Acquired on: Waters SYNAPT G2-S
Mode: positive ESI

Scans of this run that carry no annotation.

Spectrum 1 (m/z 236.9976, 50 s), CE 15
main peaks: [120.0123	124.0517	126.0110	135.0551	146.0589	147.0660	150.0517	150.0912	154.0074	161.0454	174.0904	176.0544	177.0619	177.0738	190.0484	196.0958	196.1014	220.0844]

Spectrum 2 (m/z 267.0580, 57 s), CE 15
main peaks: [110.0706	120.0704	120.0802	121.0388	136.0623	178.0663	187.0254	191.0824	203.0326	211.0058	229.8880	244.9370]
other peaks: [114.0673	118.0677	136.9313	146.0647	183.0019	210.1125]

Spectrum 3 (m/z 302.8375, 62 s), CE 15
main peaks: [127.0388	197.1033]
other peaks: [110.0724	112.9779	116.0064	124.0884	126.0560	128.0436	128.0830	129.1022	129.9728	139.9778	152.0827	176.1164	176.1313	195.1113	209.0189	222.1314]

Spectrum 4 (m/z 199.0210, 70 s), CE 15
main peaks: [107.0631	121.0772	125.0241	130.0647	133.0758	135.0912	135.0943	136.0087	137.0711	163.0843]
other peaks: [100.0190	108.0686	113.0097	114.0669	135.0125	153.0974	155.0286	156.0686]

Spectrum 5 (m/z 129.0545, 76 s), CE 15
main peaks: [102.2327	121.5936	129.0554]

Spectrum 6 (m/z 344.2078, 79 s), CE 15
main peaks: [114.9475	130.9809	136.0393	149.0478	150.0670	151.0358	152.9607	163.0900	165.0257	169.1000	172.9542	183.1257	195.0521	203.9925	212.1487	241.0024	266.1337	312.1004]

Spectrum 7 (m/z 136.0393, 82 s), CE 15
main peaks: [105.0315	107.0587	108.0523	110.0325	110.0554	119.0357	120.0177	120.8798]

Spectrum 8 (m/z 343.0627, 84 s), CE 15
main peaks: [112.0773	114.0681	126.9689	129.0974	167.0303	171.9268	182.8982	197.9603	209.0252	226.9966	228.9675	230.0371	270.0785	285.8789	302.1353	325.2019	329.8545	343.0635]

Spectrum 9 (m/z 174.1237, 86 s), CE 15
main peaks: [105.0530	111.0135	111.8935	115.0566	128.0490	130.0645	131.0605	132.0448	132.0796	158.0487	158.0585	158.0822]
other peaks: [101.0358	110.0028	130.1198	134.9784	139.0050	157.0765]

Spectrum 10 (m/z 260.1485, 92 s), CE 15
main peaks: [114.0665]
other peaks: [115.0692	144.1004	148.0410	201.0740	213.1460	260.1493]

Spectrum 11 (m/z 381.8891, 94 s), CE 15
main peaks: [136.0625	162.0769	188.0558	192.0503	252.0727]
other peaks: [110.0709	112.0870	129.1011	135.0669	136.0746	148.0605	163.0801	187.0592	226.1619	234.0588	271.2168	276.8504	347.2217]

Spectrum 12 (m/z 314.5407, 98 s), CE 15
main peaks: [100.0203	100.0757	110.0714	129.1007	138.0907	140.0700	165.9897	181.0913	182.0900	203.0454	213.0591	222.0895	234.1226	251.0995	264.1322	268.1303	273.1848	276.9911]

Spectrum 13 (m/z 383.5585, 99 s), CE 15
main peaks: [110.0707	136.0627	162.0780	188.0556	252.0727]
other peaks: [111.0741	122.0746	129.1027	139.0864	148.0598	165.9962	192.0503	206.0658	208.0996	234.0651	253.0670	287.2146	368.2407]

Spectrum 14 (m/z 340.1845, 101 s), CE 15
main peaks: [110.0714	129.1027	136.0770]
other peaks: [111.0914	112.0871	146.0619	148.0763	152.1431	163.0897	166.0871	181.1095	199.1170	218.0456	226.1546	228.1132	245.1337	309.1806	337.2018]

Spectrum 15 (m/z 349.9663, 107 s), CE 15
main peaks: [110.0714	114.0681	120.0806	123.0444	132.0811	136.0750	146.0605	151.1228	172.0761	176.0715	177.1010	225.1738]
other peaks: [119.0613	122.0567	130.0638	158.0990	183.1510	211.1181]

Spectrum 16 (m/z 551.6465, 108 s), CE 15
main peaks: [110.0710	112.0889	120.0806	129.1018	151.0854	175.9928	235.1189	236.0926	332.0202	397.2026	400.2464	473.2453	475.2388	530.9739	537.3006	541.7924	542.7877	551.6425]

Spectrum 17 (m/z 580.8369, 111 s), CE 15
main peaks: [110.0713	120.0803	129.1023	136.0765	175.1246	240.1360	444.2637]
other peaks: [132.0449	167.0813	211.1172	213.1231	439.2433	452.2265	452.4637	495.5504	521.2935	524.7860	529.2842]

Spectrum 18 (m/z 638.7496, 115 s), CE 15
main peaks: [129.1006	252.1097	564.6529	564.9888	565.3241]
other peaks: [110.0706	120.0823	134.0589	136.0765	235.0845	240.1327	344.0185	478.2544	520.9529	521.2858	521.6273	565.3035	597.5792]

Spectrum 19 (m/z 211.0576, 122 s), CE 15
main peaks: [107.0863	111.0663	119.1548	121.0753	122.1186	132.0674	133.0758	135.1179	139.0384	147.0895	149.1055	156.0941	167.0708	167.1183	184.0767	195.0623	196.0389	211.0571]

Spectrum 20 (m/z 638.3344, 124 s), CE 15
main peaks: [110.0709	120.0801	129.1031	136.0757	227.1026	267.1058	290.1614	332.1372	349.2030	404.7354	422.2255	437.2088	445.6941	488.7048	536.9484	611.3118	622.3040	638.3318]

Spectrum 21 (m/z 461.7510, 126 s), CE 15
main peaks: [110.0723	136.0760	270.0743	287.1014	445.1131	445.1270]
other peaks: [106.9800	112.0868	119.0496	129.1025	241.0936	241.0983	253.1623	342.9978	357.2157	411.4861	446.1218	461.7553]

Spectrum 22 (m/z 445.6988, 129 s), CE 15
main peaks: [107.0853	110.0720	120.0826	120.0880	129.1019	130.0650	131.0857	132.0807	134.0863	136.0750	140.0814	143.0894	153.0527	170.0598	186.0437	270.0772	272.1330	351.1611]

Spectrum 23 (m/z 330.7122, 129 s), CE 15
main peaks: [103.0544	117.0336	120.0823	130.0515	130.0658	146.0590	154.0546	155.0712	157.0380	163.9927	175.0636	196.0724	205.0670	212.0777	227.0700	273.1352	311.1696	313.1578]

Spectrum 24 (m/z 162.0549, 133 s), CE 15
main peaks: [108.9587	116.0472	116.0523	117.0672	121.0781	123.9254	133.0530	134.0634	134.0944	136.0716	144.0406	145.0242	146.0208	147.0683	150.0521	160.0749	160.1891	162.0572]

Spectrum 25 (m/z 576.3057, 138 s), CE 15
main peaks: [174.0207	218.0108	223.1541	249.1640	272.0494	334.0845	397.0740	399.9869	466.2397	521.8093	545.2758	562.2848	563.3019]
other peaks: [140.0853	392.2272	397.0588	448.1617	463.2359]

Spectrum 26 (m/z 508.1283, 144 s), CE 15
main peaks: [289.0551	331.1030	332.0974	508.1284]
other peaks: [263.0394	287.0578	288.0606	290.0578	315.0706	330.0997	333.1002]

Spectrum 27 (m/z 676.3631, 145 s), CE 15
main peaks: [120.0803	130.0637	141.1035	173.1283	326.1159	327.1086	359.1595	370.1769	431.2003	504.1836	563.2829	591.0519	594.5150	644.2680	646.7632	669.9066	676.3531	676.3725]

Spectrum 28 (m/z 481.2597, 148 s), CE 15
main peaks: [481.2596]

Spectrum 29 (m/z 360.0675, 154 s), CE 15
main peaks: [104.0522	107.0505	120.0804	129.1038	130.0670	169.1345	170.1051	201.1254	210.0531	215.1399	217.1338	217.1397	261.0414	274.0317	321.1256	344.0816	344.1618	345.0627]

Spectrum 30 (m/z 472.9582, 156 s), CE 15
main peaks: [110.0723	112.0873	143.1170	159.0907	164.0818	225.1719	231.1216	231.1284	242.1935	270.1888	301.0758	326.1804	355.2822	359.1403	365.9131	383.2757	468.3564	468.3689]

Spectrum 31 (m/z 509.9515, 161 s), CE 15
main peaks: [129.1020	186.1234	209.1024	226.1192	314.1929	369.1496	386.1766	509.9510]
other peaks: [140.0820	209.0907	226.1308	246.1811	254.1243	297.1658	303.2023	413.1804	487.2259	498.1904]

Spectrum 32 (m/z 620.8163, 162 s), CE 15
main peaks: [120.0803	233.1645	620.8152]
other peaks: [121.0841	129.1017	152.0702	181.0620	198.0730	226.0816	234.1661	261.1583	262.1621	280.1300	288.2008	435.2732	504.2400	505.2256	604.2950]

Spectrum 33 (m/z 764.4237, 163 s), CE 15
main peaks: [697.0690	697.4072	697.7371	698.0737	764.4201]
other peaks: [110.0712	129.1040	231.1240	232.0276	496.3568	497.2956	606.3689	634.3566	658.0480	658.3741	697.1053	711.2394	719.5269]

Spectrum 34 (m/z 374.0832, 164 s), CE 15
main peaks: [198.0525]
other peaks: [128.9791	173.1274	199.0210	199.0572	200.0564	210.1396]

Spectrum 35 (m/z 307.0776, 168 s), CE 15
main peaks: [147.0116	147.9831	163.0066]
other peaks: [105.0710	110.0596	129.0680	148.0771	148.9866	157.9933	164.0067	165.0212	165.9949	206.0817	226.9681	226.9747	291.1512]

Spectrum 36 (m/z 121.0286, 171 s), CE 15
main peaks: [121.0280]
other peaks: [121.0847]

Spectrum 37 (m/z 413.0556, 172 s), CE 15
main peaks: [209.0466	289.0546	290.0581	332.0966	333.0999]
other peaks: [210.0501	246.0119	263.0393	287.0574	288.0608	315.0711	316.0734	330.0996	331.1026]

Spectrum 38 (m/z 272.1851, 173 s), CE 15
main peaks: [144.0989	144.1030	154.1854	154.9318	179.1773	189.9741	213.1088	235.0292	235.2177	272.1824]
other peaks: [103.1128	105.0706	111.0784	122.8460	151.8967	170.0971	173.9936	193.8253]

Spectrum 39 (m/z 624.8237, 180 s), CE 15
main peaks: [120.0803	129.1046	130.0635	159.0912	223.1076	368.0770	370.0766	562.3405	621.3206]
other peaks: [136.0744	213.1215	221.0835	317.9551	369.0825	480.1965	510.2378	546.9084	610.2916]

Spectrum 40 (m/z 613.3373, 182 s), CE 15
main peaks: [613.3378]

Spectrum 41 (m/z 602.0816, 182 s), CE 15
main peaks: [346.0948	347.0980	348.0923	426.0506	428.0480]
other peaks: [260.0342	261.0420	262.0284	263.0392	287.0585	288.0536	313.0721	328.0839	330.0810	427.0527	429.0476	602.0757	602.0880]

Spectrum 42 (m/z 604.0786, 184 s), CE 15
main peaks: [136.0752	159.0913	170.0612	173.1257	181.0978	303.8875	348.0905	381.7023	384.6675	395.2256	426.0518	427.0589	428.0447	429.0522	429.1508	469.6575	470.1826	506.1546]

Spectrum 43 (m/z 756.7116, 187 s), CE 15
main peaks: [136.0745	155.0811	185.1657	191.0669	202.0817	555.2773	568.3093	646.3242	647.8788	674.0796	679.8630	745.0366	750.7058	751.0433	751.3824	751.7133	752.3817	756.7117]

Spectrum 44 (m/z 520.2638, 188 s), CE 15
main peaks: [120.0832	122.0712	136.0751	167.1480	180.0996	236.1634	253.1641	257.1985	261.1244	271.1486	343.1292	344.1539	345.1892	366.1183	447.7012	474.8675	497.2541	514.2929]

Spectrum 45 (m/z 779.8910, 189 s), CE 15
main peaks: [120.0832	132.0803	582.7672	652.6785	675.2888	675.6960	676.7073	696.3004	715.5540	722.3481	728.3197	742.8447	743.0485	743.3207	751.8141	759.3130	769.8401	777.8350]

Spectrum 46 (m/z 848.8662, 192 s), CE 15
main peaks: [834.6066	837.8625	838.6017	840.8575	844.3561	848.8536	848.8770]
other peaks: [666.4062	767.8358	772.6035	789.3954	806.3685	820.8491	829.6473	832.8809	838.8513	843.6172	845.1118]

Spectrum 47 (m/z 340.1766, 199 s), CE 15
main peaks: [107.0838	112.0476	128.9340	133.0563	147.8225	161.1865	164.0739	165.0275	181.9868	191.0978	225.8908	259.0086	259.0518	269.1658	277.0527	278.1882	326.1415	329.2951]

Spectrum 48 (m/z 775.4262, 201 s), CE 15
main peaks: [775.4255]
other peaks: [296.0165	520.3049	607.5951	645.0836	650.8162	677.7845	684.0555	689.9061	692.3023	692.6992	693.1094	694.6946	698.4979	705.5013	727.2999	751.9717	764.0544]

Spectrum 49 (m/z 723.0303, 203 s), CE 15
main peaks: [136.0744	145.0621	155.0824	159.0912	167.0791	185.1647	224.1034	351.1298	563.7845	629.8259	646.3147	646.6463	647.3121	652.3130	667.3074	711.3687	717.0259	723.0335]

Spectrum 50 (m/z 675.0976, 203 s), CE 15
main peaks: [120.0820	136.0750	141.0999	159.0917	197.1012	564.2536	567.0834	594.6371	610.4746	615.3513	647.2817	663.0776	663.7128	666.0929	667.0507	669.3005	672.2948	673.3406]

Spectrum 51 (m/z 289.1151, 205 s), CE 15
main peaks: [112.9702	113.9934	115.0544	120.0815	123.0268	127.0567	147.1179	153.0589	154.0583	163.0657	177.0645	177.0827	189.0515	209.0449	219.0506	262.0144	279.3466	289.1160]

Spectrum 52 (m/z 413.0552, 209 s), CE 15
main peaks: [289.0549	290.0569	332.0965	333.0998]
other peaks: [157.1342	209.0464	221.0818	246.0098	247.0166	261.0620	262.0645	263.0377	287.0592	288.0596	315.0706	316.0772	330.0964	331.1050]

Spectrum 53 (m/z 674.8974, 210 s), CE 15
main peaks: [120.0809	136.0751	215.1416	243.1313	247.1104	314.1407	399.2606	469.3685	602.4089	632.9669	644.2893	645.8847	648.6691	648.8874	654.9966	657.4892	659.4030	669.6132]

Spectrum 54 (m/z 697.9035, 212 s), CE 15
main peaks: [120.0812	130.0655	136.0758	274.3147	573.9099	614.3628	633.2663	643.3038	671.0247	672.5085	675.8966	678.4957	683.7850	685.6945	690.3582	691.0952	692.5004	694.7031]

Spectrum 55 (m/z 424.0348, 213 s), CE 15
main peaks: [209.0465	244.0161	273.0421	275.0391	287.0571	301.0363	303.0342	344.0778	346.0755]
other peaks: [231.0310	238.0733	246.0119	261.0416	302.0400	316.0834	345.0804	380.9921	424.0360]

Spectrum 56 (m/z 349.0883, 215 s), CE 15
main peaks: [181.0088	199.0201	209.0477	247.0623	262.0304	263.0323	276.7741	293.8456]
other peaks: [121.0279	145.0496	161.8678	210.9123	234.8644	246.0177	289.0558	305.1167	307.7360	325.7823]

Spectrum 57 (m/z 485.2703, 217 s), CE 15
main peaks: [103.0515	129.1001	170.0598	170.0649	253.1160	277.0622	311.1848	393.2459]
other peaks: [100.0409	147.1193	168.0116	189.0312	191.0531	196.0575	223.0409	227.1790	231.0931	427.2355]

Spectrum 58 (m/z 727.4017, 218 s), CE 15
main peaks: [136.0767	330.1025	399.2050	544.6141	569.3347	594.2676	653.5624	693.3745	712.0373	719.8729	727.3918	727.4102]
other peaks: [286.1391	287.0587	289.0476	532.7925	541.7856	588.2838]

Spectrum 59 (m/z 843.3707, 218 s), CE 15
main peaks: [770.7474	839.3779	843.3596	843.3781]
other peaks: [600.3474	717.3555	747.6749	748.3788	752.9045	801.6109	807.3510	818.8851	824.9378	828.1224	832.3743	832.6310	839.1132	841.3918]

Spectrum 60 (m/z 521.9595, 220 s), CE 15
main peaks: [129.1030	136.0756	137.0797	185.1657]
other peaks: [119.0482	120.0819	186.1274	195.1155	197.1038	231.1026	259.0920	275.0363	303.0373	303.2028	346.0792	432.1835	493.5180	500.5225]

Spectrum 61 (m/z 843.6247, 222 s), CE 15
main peaks: [843.6162]
other peaks: [120.0817	699.8063	724.6500	749.0980	778.5243	788.8388	792.6376	805.5995	814.8749	815.3599	815.6158	828.4875	831.9785	838.6040	839.0145	839.3066	839.8524]

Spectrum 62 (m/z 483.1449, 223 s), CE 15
main peaks: [307.1150]
other peaks: [289.1009	308.1174]

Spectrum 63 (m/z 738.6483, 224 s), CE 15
main peaks: [187.1087	240.1313	315.2160	365.6809	523.7069	627.2856	636.0822	656.6043	663.6052	664.1027	666.7028	684.8698	691.8549	693.7523	703.0543	728.5762	733.6208	736.9129]

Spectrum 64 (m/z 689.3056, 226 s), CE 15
main peaks: [120.0811	132.0819	136.0750	147.0438	236.1031	332.0849	355.1093	392.2189	454.1170	570.9445	628.5735	640.9340	645.9523	653.7759	655.0129	671.7047	675.1002	679.5757]

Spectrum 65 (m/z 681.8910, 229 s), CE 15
main peaks: [112.0866	120.0808	132.0782	159.0927	260.0507	394.7334	556.2515	581.7666	611.2690	656.2653	658.0864	659.4818	661.8740	661.8906	666.8817	673.2822	676.2932	678.9632]

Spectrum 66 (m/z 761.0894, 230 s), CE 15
main peaks: [120.0809	129.1024	131.0800	185.1283	213.1048	233.1627	283.1327	671.8495	677.6284	684.0561	684.5382	689.5016	730.8113	747.6569	753.3691	754.3397	756.5887	761.0978]

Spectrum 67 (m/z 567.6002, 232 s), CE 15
main peaks: [124.0861	129.1049	130.0641	159.0881	159.0930	209.1028	235.1221	240.1354	260.1957	263.1185	264.0990	281.1222	380.1974	405.2214	433.2093	451.2273	550.2945	556.5869]

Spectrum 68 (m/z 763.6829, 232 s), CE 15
main peaks: [120.0803	125.0789	212.1365	226.0834	226.1176	373.1075	427.2704	547.9338	650.2783	664.3050	665.1993	673.8741	736.3304	741.1039	743.4788	752.8483	761.3039	763.6719]

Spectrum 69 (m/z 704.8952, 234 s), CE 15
main peaks: [142.0678	160.0951	513.3016	619.7717	656.0705	661.0643	668.4700	679.0811	684.7014	685.2760	693.2936	694.3329	694.8792	695.8954	696.3070	697.2930	700.2898	702.0897]

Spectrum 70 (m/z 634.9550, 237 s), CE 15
main peaks: [120.0802	120.0839	129.1000	129.1050	130.0505	145.0786	304.1644	323.1749	360.0424	459.2173	474.6951	513.2087	543.9071	568.2484	570.5930	590.9797	605.9388	613.9412]

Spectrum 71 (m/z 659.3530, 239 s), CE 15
main peaks: [191.9563	204.0678	219.0765	221.0939	293.1066	334.0630	342.1715	363.0786	370.2066	465.7471	470.3549	491.5758	560.1758	564.9667	573.0719	574.8890	615.5636	649.2696]

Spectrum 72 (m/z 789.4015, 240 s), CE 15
main peaks: [129.1031	173.1278	213.0869	223.1072	240.1353	251.1018	269.1250	398.1660	497.2322	621.3194	628.3185	628.3303	674.3230	723.8615	724.3589	741.4014	789.3958	789.4117]

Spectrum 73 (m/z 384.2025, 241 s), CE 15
main peaks: [209.1135	384.2025]
other peaks: [109.1008	119.0714	135.0461	149.1340	191.0632	191.0994	199.0225	224.9513	228.1747	244.0406	253.0779	301.7621	303.7772	335.3741	370.1548	376.1012]

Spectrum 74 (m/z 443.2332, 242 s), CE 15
main peaks: [443.2313]
other peaks: [121.0624	132.0777	145.1008	176.0132	177.9739	207.0791	215.7669	227.0569	227.1019	269.0825	273.1307	293.0021	320.0486	325.0878	405.0819	411.1991	431.3336]
